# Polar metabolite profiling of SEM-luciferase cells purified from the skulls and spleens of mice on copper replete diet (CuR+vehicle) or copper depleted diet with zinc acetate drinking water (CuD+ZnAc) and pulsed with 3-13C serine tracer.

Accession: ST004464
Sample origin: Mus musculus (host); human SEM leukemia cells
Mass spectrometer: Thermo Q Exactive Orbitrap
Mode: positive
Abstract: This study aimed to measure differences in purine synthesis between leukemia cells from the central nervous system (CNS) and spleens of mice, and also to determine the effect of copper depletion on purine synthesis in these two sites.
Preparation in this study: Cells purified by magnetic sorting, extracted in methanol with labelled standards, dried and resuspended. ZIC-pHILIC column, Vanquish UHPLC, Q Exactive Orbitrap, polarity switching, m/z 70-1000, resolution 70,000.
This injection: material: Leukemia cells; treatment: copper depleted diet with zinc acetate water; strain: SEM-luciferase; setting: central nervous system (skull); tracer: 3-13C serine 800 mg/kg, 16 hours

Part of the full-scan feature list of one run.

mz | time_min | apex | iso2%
112.050 | 9.20 | 2.3e6 | -
932.070 | 9.20 | 2.0e6 | 17
339.054 | 9.22 | 2.2e7 | 2
349.999 | 9.22 | 1.8e6 | -
98.984 | 9.24 | 2.4e6 | -
325.029 | 9.26 | 2.1e7 | 2
611.068 | 9.26 | 4.3e6 | -
766.067 | 9.26 | 2.2e6 | 14
428.011 | 9.28 | 1.8e8 | 5
855.036 | 9.28 | 8.2e6 | 17
449.992 | 9.28 | 7.7e6 | -
245.107 | 9.28 | 3.9e6 | -
752.040 | 9.28 | 3.3e6 | 13
104.106 | 9.30 | 4.6e7 | -
293.088 | 9.30 | 4.4e7 | 2
118.086 | 9.30 | 1.3e7 | -
136.061 | 9.30 | 9.4e6 | -
315.047 | 9.30 | 7.0e6 | 3
166.070 | 9.32 | 3.0e6 | -
130.049 | 9.34 | 9.2e6 | -
212.041 | 9.34 | 5.7e6 | -
348.054 | 9.34 | 5.5e6 | -
184.066 | 9.36 | 2.5e6 | -
608.054 | 9.38 | 5.1e7 | 5
102.127 | 9.38 | 8.1e6 | -
138.054 | 9.38 | 7.3e6 | -
625.081 | 9.38 | 5.2e6 | -
630.037 | 9.38 | 4.5e6 | 6
116.070 | 9.38 | 3.5e6 | -
404.987 | 9.38 | 3.2e6 | -
422.013 | 9.38 | 2.3e6 | -
260.045 | 9.38 | 2.2e6 | -
191.065 | 9.38 | 1.9e6 | -
131.117 | 9.38 | 1.8e6 | -
204.085 | 9.40 | 1.5e7 | -
139.122 | 9.43 | 6.9e6 | -
74.096 | 9.43 | 5.0e6 | -
615.120 | 9.43 | 3.7e6 | 6
324.045 | 9.43 | 2.2e6 | -
104.107 | 9.45 | 5.8e7 | -
466.033 | 9.45 | 1.7e6 | -
749.075 | 9.47 | 1.2e7 | 7
569.022 | 9.47 | 1.1e7 | 7
143.029 | 9.47 | 3.4e6 | -
231.093 | 9.51 | 5.5e6 | -
890.098 | 9.51 | 5.4e6 | 9
710.041 | 9.51 | 3.8e6 | 12
137.045 | 9.55 | 1.0e7 | -
156.076 | 9.57 | 5.5e6 | -
142.032 | 9.57 | 1.9e6 | -
142.026 | 9.61 | 2.7e8 | 1
349.038 | 9.61 | 1.9e7 | 4
631.058 | 9.61 | 1.1e7 | 7
776.580 | 9.61 | 6.3e6 | -
130.158 | 9.61 | 5.3e6 | -
772.080 | 9.61 | 3.9e6 | 9
777.082 | 9.61 | 2.8e6 | -
917.604 | 9.61 | 2.6e6 | -
809.585 | 9.61 | 2.3e6 | -
988.117 | 9.61 | 2.2e6 | -
646.549 | 9.61 | 2.0e6 | -
739.073 | 9.61 | 1.7e6 | -
880.097 | 9.61 | 1.7e6 | -
283.036 | 9.62 | 2.5e8 | 2
424.042 | 9.62 | 1.1e8 | 2
565.050 | 9.62 | 4.1e7 | 4
490.044 | 9.62 | 2.4e7 | 5
706.069 | 9.62 | 2.3e7 | -
847.092 | 9.62 | 1.2e7 | 4
137.045 | 9.62 | 1.1e7 | 3
305.016 | 9.62 | 8.8e6 | 3
277.130 | 9.62 | 4.5e6 | -
325.078 | 9.62 | 4.2e6 | -
446.021 | 9.62 | 3.8e6 | -
188.175 | 9.62 | 2.5e6 | -
706.571 | 9.62 | 2.3e6 | -
635.559 | 9.62 | 2.3e6 | -
587.031 | 9.62 | 1.9e6 | -
847.594 | 9.62 | 1.9e6 | -
717.060 | 9.62 | 1.7e6 | -
142.020 | 9.64 | 2.2e6 | -
104.107 | 9.70 | 6.8e7 | -
804.048 | 9.72 | 2.9e6 | -
663.026 | 9.72 | 2.1e6 | -
164.008 | 9.74 | 8.8e6 | -
139.122 | 9.74 | 7.0e6 | -
293.088 | 9.82 | 1.1e7 | 2
647.424 | 9.82 | 6.9e6 | 11
136.061 | 9.84 | 5.9e6 | -
465.049 | 9.89 | 4.5e6 | 4
112.050 | 9.89 | 2.8e6 | -
102.127 | 9.91 | 9.6e6 | -
263.116 | 9.91 | 1.7e6 | -
335.060 | 9.93 | 1.3e7 | 3
476.064 | 9.93 | 2.8e6 | -
88.112 | 9.99 | 4.3e6 | -
338.062 | 10.01 | 3.0e6 | -
88.112 | 10.05 | 4.5e6 | -
233.109 | 10.05 | 1.7e6 | -
104.107 | 10.07 | 3.0e7 | -
482.967 | 10.07 | 1.9e6 | -
223.071 | 10.08 | 7.5e6 | 5
588.052 | 10.12 | 5.8e6 | 6
136.061 | 10.12 | 4.9e6 | -
499.993 | 10.12 | 2.1e6 | -
447.042 | 10.14 | 4.6e7 | 3
324.045 | 10.14 | 2.1e7 | -
112.050 | 10.16 | 4.7e6 | -
346.025 | 10.16 | 2.5e6 | -
118.086 | 10.20 | 1.5e7 | -
136.061 | 10.20 | 5.7e6 | -
325.049 | 10.20 | 2.2e6 | -
469.020 | 10.20 | 1.8e6 | -
88.112 | 10.35 | 5.1e6 | -
444.354 | 10.35 | 1.8e6 | -
136.061 | 10.37 | 7.6e6 | -
287.054 | 10.39 | 3.2e6 | -
428.011 | 10.43 | 6.6e6 | -
648.988 | 10.43 | 6.2e6 | 7
74.096 | 10.43 | 5.6e6 | -
627.915 | 10.43 | 1.8e6 | 20
529.952 | 10.45 | 6.4e6 | 5
88.112 | 10.45 | 5.1e6 | -
588.975 | 10.45 | 2.3e6 | -
507.970 | 10.47 | 2.0e8 | 6
584.054 | 10.47 | 1.4e7 | 5
570.965 | 10.47 | 6.1e6 | 18
529.938 | 10.49 | 6.7e6 | 21
88.112 | 10.51 | 4.8e6 | -
348.054 | 10.53 | 4.6e6 | -
404.987 | 10.54 | 3.2e7 | 3
136.061 | 10.54 | 1.4e7 | 3
291.120 | 10.54 | 2.8e6 | -
423.017 | 10.54 | 2.2e6 | -
911.977 | 10.56 | 3.0e6 | 14
422.013 | 10.60 | 2.2e7 | -
364.048 | 10.62 | 2.8e7 | 3
152.056 | 10.62 | 4.2e6 | -
426.966 | 10.64 | 2.5e6 | -
205.116 | 10.74 | 1.6e6 | -
375.095 | 10.81 | 1.7e7 | 2
88.112 | 10.83 | 4.7e6 | -
104.107 | 10.95 | 2.7e7 | -
74.096 | 10.95 | 6.3e6 | -
277.094 | 10.95 | 3.9e6 | -
618.165 | 10.95 | 1.9e6 | -
706.193 | 10.97 | 2.0e6 | -
242.636 | 11.01 | 4.2e6 | -
618.040 | 11.01 | 2.5e6 | -
617.915 | 11.01 | 2.3e6 | -
305.086 | 11.01 | 1.7e6 | -
617.789 | 11.03 | 1.8e6 | -
404.003 | 11.08 | 2.0e7 | 3
425.985 | 11.08 | 2.0e6 | -
136.061 | 11.24 | 6.4e6 | -
238.033 | 11.28 | 2.8e6 | 5
175.143 | 11.33 | 3.9e6 | -
746.065 | 11.33 | 3.7e6 | 12
262.043 | 11.39 | 2.3e6 | -
590.055 | 11.43 | 1.8e6 | -
203.148 | 11.47 | 3.7e7 | -
828.392 | 11.47 | 1.8e6 | -
613.125 | 11.51 | 1.5e7 | 10
710.044 | 11.51 | 4.3e6 | -
621.410 | 11.53 | 2.1e6 | -
709.901 | 11.56 | 4.6e6 | 7
710.331 | 11.56 | 2.4e6 | -
710.188 | 11.62 | 3.5e6 | -
709.758 | 11.64 | 2.9e6 | -
621.285 | 11.64 | 2.0e6 | -
498.973 | 11.64 | 2.0e6 | -
484.946 | 11.70 | 4.2e7 | 3
501.972 | 11.70 | 3.2e7 | 3
74.096 | 11.70 | 6.2e6 | -
506.925 | 11.70 | 3.7e6 | -
547.937 | 11.70 | 2.6e6 | 18
444.006 | 11.72 | 2.1e7 | 4
215.014 | 11.83 | 2.6e6 | -
309.997 | 11.83 | 1.7e6 | -
365.030 | 11.91 | 5.6e6 | 3
340.987 | 11.95 | 2.5e6 | -
828.058 | 11.95 | 2.3e6 | -
828.226 | 11.95 | 2.1e6 | -
361.023 | 11.95 | 1.9e6 | -
606.050 | 11.97 | 2.8e6 | 7
483.962 | 12.07 | 2.5e7 | 3
505.941 | 12.07 | 1.7e6 | -
464.052 | 12.22 | 9.5e6 | 5
306.081 | 12.24 | 1.9e6 | -
369.231 | 12.28 | 2.2e6 | -
189.159 | 12.30 | 4.9e6 | -
424.079 | 12.43 | 2.0e6 | -
191.138 | 12.59 | 5.1e6 | -
116.070 | 12.61 | 9.5e6 | -
133.097 | 12.61 | 7.4e6 | -
115.086 | 12.61 | 2.3e6 | -
545.948 | 12.70 | 1.7e6 | 6
523.964 | 12.74 | 2.3e7 | 5
250.032 | 12.76 | 3.4e6 | 5
189.134 | 12.88 | 1.8e6 | -
161.128 | 13.07 | 4.2e6 | -
455.055 | 13.11 | 3.9e6 | 4
344.042 | 13.56 | 2.5e7 | 3
665.094 | 13.56 | 7.6e6 | 7
367.116 | 13.56 | 7.0e6 | 3
360.016 | 13.56 | 4.0e6 | 7
194.044 | 13.56 | 2.0e6 | -
322.063 | 13.58 | 6.8e7 | 2
304.054 | 13.58 | 6.6e6 | 2
276.062 | 13.58 | 2.3e6 | -
286.046 | 13.58 | 1.7e6 | -
468.153 | 13.64 | 4.0e6 | 5
246.175 | 13.66 | 5.7e6 | -
714.693 | 13.68 | 2.2e6 | -
147.112 | 13.77 | 9.4e7 | -
130.086 | 13.77 | 2.7e7 | -
74.096 | 13.77 | 6.7e6 | -
84.080 | 13.77 | 3.7e6 | -
188.175 | 13.79 | 8.9e6 | -
155.126 | 13.79 | 3.8e6 | -
137.103 | 13.81 | 1.8e6 | -
714.610 | 13.81 | 1.8e6 | -
175.118 | 14.30 | 1.5e8 | -
176.115 | 14.35 | 2.1e6 | -
185.126 | 14.37 | 1.6e7 | -
136.061 | 14.39 | 2.7e6 | -
74.096 | 14.66 | 6.3e6 | -
189.134 | 14.68 | 4.3e6 | -
74.096 | 15.25 | 6.7e6 | -
74.096 | 15.74 | 6.8e6 | -
74.096 | 15.88 | 6.6e6 | -
338.327 | 15.90 | 1.8e6 | -
74.096 | 16.35 | 6.5e6 | -
74.096 | 16.50 | 6.2e6 | -
74.096 | 16.66 | 5.8e6 | -
74.096 | 16.86 | 5.6e6 | -
74.096 | 17.17 | 5.4e6 | -
128.953 | 17.21 | 2.5e6 | -
128.953 | 17.29 | 3.0e6 | -
128.953 | 17.43 | 3.5e6 | -
74.096 | 17.45 | 5.1e6 | -
